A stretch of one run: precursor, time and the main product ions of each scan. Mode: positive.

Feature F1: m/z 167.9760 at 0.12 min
65.0385 [3]
80.9450 [30]
94.9614 [3]
98.9556 [11]
115.9705 [6]
116.9662 [62]
118.9634 [3]
121.0277 [17]
126.9504 [7]
128.0188 [3]
128.9503 [9]
130.9822 [10]
134.9768 [9]
138.9879 [3]
139.9819 [24]
140.9811 [3]
144.9618 [23]
146.0301 [5]
146.9613 [10]
149.0235 [100]
150.0268 [10]
154.9698 [8]
167.9767 [6]

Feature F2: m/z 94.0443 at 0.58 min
58.9979 [19]
62.0239 [7]
69.0270 [3]
71.0292 [72]
72.0282 [10]
77.0083 [12]
80.0346 [100]
81.0335 [16]
82.0138 [9]
83.0379 [3]
89.0398 [9]

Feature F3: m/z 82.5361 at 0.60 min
58.9978 [7]
69.0268 [6]
71.0292 [35]
77.0088 [5]
80.0342 [100]

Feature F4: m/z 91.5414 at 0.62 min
71.0290 [22]
80.0343 [100]
89.0395 [36]

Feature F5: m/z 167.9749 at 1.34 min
65.0387 [4]
80.9448 [6]
116.9660 [14]
121.0286 [21]
139.9817 [7]
144.9614 [4]
146.0289 [4]
149.0230 [100]
150.0267 [10]

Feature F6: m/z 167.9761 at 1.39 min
65.0383 [3]
80.9445 [6]
98.9556 [4]
116.9654 [16]
121.0281 [17]
139.9812 [5]
144.9600 [8]
146.0293 [4]
149.0229 [100]
150.0265 [9]
154.9690 [4]

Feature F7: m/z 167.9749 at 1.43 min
65.0387 [3]
80.9454 [6]
98.9548 [4]
116.9658 [17]
121.0282 [18]
139.9822 [8]
144.9609 [7]
146.0297 [4]
149.0233 [100]
150.0263 [9]

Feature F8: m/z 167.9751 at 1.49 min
80.9453 [6]
98.9559 [3]
116.9658 [13]
121.0283 [17]
134.9761 [3]
139.9819 [7]
144.9610 [6]
146.0292 [5]
146.9600 [3]
149.0231 [100]
150.0268 [7]

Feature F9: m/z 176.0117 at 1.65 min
78.9969 [11]
97.0081 [50]
106.9920 [75]
116.9762 [43]
125.0028 [100]
128.0190 [3]
128.9504 [3]
130.0079 [7]
143.0137 [10]
146.0305 [5]
148.0188 [10]
152.9976 [8]
158.0025 [4]

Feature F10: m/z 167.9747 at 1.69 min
65.0386 [4]
80.9450 [12]
98.9559 [5]
114.9706 [3]
116.9661 [17]
121.0282 [20]
134.9765 [4]
139.9822 [10]
144.9611 [8]
149.0234 [100]
150.0268 [10]

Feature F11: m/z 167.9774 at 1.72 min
65.0393 [3]
80.9449 [9]
98.9554 [4]
116.9657 [18]
121.0282 [17]
126.9509 [3]
139.9819 [10]
144.9606 [8]
146.0294 [5]
146.9607 [3]
149.0231 [100]
150.0266 [10]
154.9683 [4]
167.9761 [3]

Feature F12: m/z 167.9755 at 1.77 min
80.9450 [10]
98.9560 [5]
116.9658 [24]
121.0281 [21]
130.9814 [4]
139.9820 [7]
144.9606 [11]
146.0289 [4]
146.9602 [3]
149.0230 [100]
150.0264 [10]
154.9691 [4]

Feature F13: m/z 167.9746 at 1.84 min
80.9449 [8]
98.9556 [5]
116.9660 [26]
121.0279 [18]
134.9766 [4]
139.9820 [9]
144.9609 [10]
146.0303 [5]
146.9612 [3]
149.0233 [100]
150.0263 [11]
154.9694 [4]
167.9770 [3]

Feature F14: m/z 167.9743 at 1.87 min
65.0386 [3]
80.9448 [10]
98.9557 [7]
116.9665 [23]
118.0363 [3]
121.0287 [22]
126.9511 [3]
130.9818 [3]
134.9770 [4]
139.9823 [11]
144.9613 [11]
146.0307 [6]
149.0235 [100]
150.0265 [10]
154.9693 [4]

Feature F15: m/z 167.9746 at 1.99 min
80.9451 [13]
98.9559 [6]
116.9660 [27]
121.0285 [19]
126.9515 [3]
134.9763 [4]
139.9820 [10]
144.9610 [11]
146.0292 [4]
149.0232 [100]
150.0264 [11]
154.9690 [3]

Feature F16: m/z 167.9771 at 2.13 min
80.9448 [10]
98.9555 [6]
116.9660 [25]
121.0281 [19]
126.9505 [3]
130.9809 [4]
134.9763 [4]
139.9819 [10]
144.9610 [9]
146.0293 [4]
149.0230 [100]
150.0264 [10]
154.9683 [7]

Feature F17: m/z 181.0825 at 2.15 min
55.9348 [10]
80.9449 [15]
92.9658 [5]
94.9606 [20]
97.9686 [15]
98.9550 [8]
100.9319 [5]
108.9578 [11]
112.9708 [29]
113.9636 [9]
114.9702 [6]
116.9658 [36]
122.9670 [10]
126.9676 [9]
128.9857 [15]
129.9848 [10]
130.9814 [100]
131.9755 [9]
139.9817 [15]
140.9778 [12]
145.9688 [11]
148.9911 [6]
150.9715 [6]
153.9554 [7]
154.9641 [9]
156.9807 [7]
158.9769 [33]
159.9762 [5]

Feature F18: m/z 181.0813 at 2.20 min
56.9648 [8]
80.9453 [12]
84.9598 [7]
94.9602 [14]
97.9693 [13]
98.9560 [5]
100.9334 [6]
108.9582 [10]
112.9711 [28]
114.9505 [7]
115.9699 [6]
116.9658 [44]
122.9669 [5]
126.9671 [11]
128.9864 [10]
129.9854 [16]
130.9818 [100]
131.9819 [11]
134.9762 [8]
138.9909 [9]
139.9818 [23]
140.9778 [9]
145.9684 [8]
148.9775 [6]
153.9553 [7]
154.9621 [7]
158.9768 [35]
159.9693 [6]

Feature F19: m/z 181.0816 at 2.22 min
55.9342 [8]
56.9652 [8]
80.9447 [12]
90.9478 [4]
94.9612 [16]
96.9397 [5]
97.9682 [8]
98.9556 [9]
108.9578 [7]
112.9716 [17]
113.9629 [5]
116.9658 [36]
125.9617 [4]
126.9702 [7]
128.9864 [13]
130.9818 [100]
131.9737 [8]
132.9626 [10]
134.9766 [8]
136.9557 [5]
138.9906 [6]
139.9823 [19]
140.9776 [11]
145.9683 [10]
148.9929 [6]
150.9723 [6]
154.9644 [8]
158.9765 [32]

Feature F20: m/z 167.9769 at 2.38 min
80.9448 [14]
98.9556 [6]
114.9704 [3]
116.9660 [35]
121.0282 [16]
126.9507 [4]
130.9818 [4]
134.9767 [6]
139.9820 [15]
144.9611 [13]
146.0304 [3]
149.0233 [100]
150.0265 [9]
154.9692 [6]
167.9773 [5]

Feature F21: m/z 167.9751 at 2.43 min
80.9449 [12]
98.9556 [8]
116.9660 [28]
121.0281 [16]
126.9503 [4]
130.9816 [4]
134.9767 [5]
139.9814 [14]
144.9610 [17]
146.0299 [6]
146.9604 [3]
149.0229 [100]
150.0263 [9]
154.9694 [4]
167.9769 [5]

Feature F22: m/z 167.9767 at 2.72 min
65.0385 [3]
80.9449 [18]
98.9556 [11]
110.0090 [3]
114.9714 [5]
116.9666 [45]
118.0353 [3]
118.9626 [3]
121.0288 [18]
126.9499 [5]
128.9503 [3]
130.9816 [4]
134.9767 [7]
139.9819 [21]
144.9610 [17]
146.0302 [6]
149.0234 [100]
150.0271 [9]
154.9701 [6]
167.9775 [5]

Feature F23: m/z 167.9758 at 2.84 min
65.0386 [4]
80.9448 [24]
98.9555 [11]
110.0082 [3]
115.9707 [5]
116.9667 [56]
117.9669 [3]
121.0286 [16]
126.9502 [7]
128.9505 [4]
130.9827 [4]
134.9770 [6]
139.9820 [19]
142.9661 [3]
144.9614 [20]
146.0302 [6]
149.0234 [100]
150.0267 [10]
154.9689 [7]
167.9771 [4]

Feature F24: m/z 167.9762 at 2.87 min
80.9451 [25]
84.9597 [4]
97.9588 [3]
98.9556 [11]
108.9388 [3]
116.9657 [52]
117.9662 [5]
118.9624 [3]
121.0281 [24]
126.9505 [7]
128.9505 [4]
130.9815 [3]
131.9519 [4]
134.9762 [9]
139.9817 [27]
140.9816 [3]
144.9604 [23]
146.0288 [7]
146.9598 [5]
149.0231 [100]
150.0265 [12]
154.9686 [10]
167.9770 [8]

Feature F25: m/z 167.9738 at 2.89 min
65.0387 [4]
80.9450 [25]
98.9559 [14]
108.9396 [5]
115.9703 [5]
116.9662 [47]
118.0366 [3]
118.9635 [4]
121.0283 [21]
126.9510 [7]
128.9508 [3]
130.9825 [4]
134.9766 [8]
139.9822 [20]
144.9614 [20]
146.0297 [6]
146.9614 [4]
149.0233 [100]
150.0271 [10]
154.9690 [8]
167.9770 [8]

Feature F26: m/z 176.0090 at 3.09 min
63.0025 [3]
78.9970 [9]
97.0076 [52]
106.9918 [56]
116.9761 [36]
125.0026 [100]
130.0072 [5]
131.9743 [4]
143.0121 [8]
146.0292 [3]
148.0189 [10]
152.9967 [4]

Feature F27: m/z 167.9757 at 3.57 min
65.0381 [4]
79.9489 [3]
80.9449 [25]
90.9028 [3]
98.9556 [14]
108.9396 [5]
116.9663 [61]
121.0286 [19]
121.9715 [4]
126.9501 [8]
128.9497 [3]
130.9817 [4]
131.9530 [3]
134.9766 [10]
136.9457 [4]
138.9908 [5]
139.9823 [27]
144.9610 [26]
146.0304 [8]
146.9602 [4]
149.0232 [100]
150.0269 [10]
154.9693 [11]
167.9772 [5]

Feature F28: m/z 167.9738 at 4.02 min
80.9448 [27]
98.9557 [10]
108.9401 [4]
110.0093 [3]
115.9696 [7]
116.9659 [59]
118.9624 [3]
121.0279 [20]
121.9716 [5]
126.9502 [6]
130.9809 [5]
134.9760 [10]
136.9464 [3]
138.9876 [4]
139.9817 [23]
144.9609 [26]
146.0289 [8]
149.0230 [100]
150.0264 [10]
154.9687 [9]
167.9762 [7]

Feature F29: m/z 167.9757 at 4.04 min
65.0389 [4]
80.9450 [24]
93.0331 [5]
98.9558 [11]
114.9702 [5]
116.9661 [47]
118.9628 [3]
121.0283 [18]
126.9506 [6]
130.9815 [4]
131.9525 [5]
134.9762 [7]
136.9456 [4]
139.9819 [18]
144.9602 [20]
146.9601 [5]
149.0231 [100]
150.0264 [11]
154.9683 [8]
167.9763 [4]

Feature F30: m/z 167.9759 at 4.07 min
65.0389 [3]
80.9449 [20]
98.9558 [10]
108.9398 [4]
114.9711 [4]
115.9704 [4]
116.9663 [46]
117.9662 [5]
121.0280 [20]
123.0143 [3]
126.9504 [6]
134.9769 [9]
138.9882 [4]
139.9818 [22]
144.9610 [22]
146.0301 [5]
146.9609 [5]
149.0234 [100]
150.0266 [13]
154.9692 [10]
167.9763 [6]

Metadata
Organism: Taonia atomaria
Acquired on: LCMS-qTOF
Preparation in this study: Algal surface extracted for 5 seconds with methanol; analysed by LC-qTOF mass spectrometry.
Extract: methanol, 5 s surface rinse
Material: algal surface extract
Dataset: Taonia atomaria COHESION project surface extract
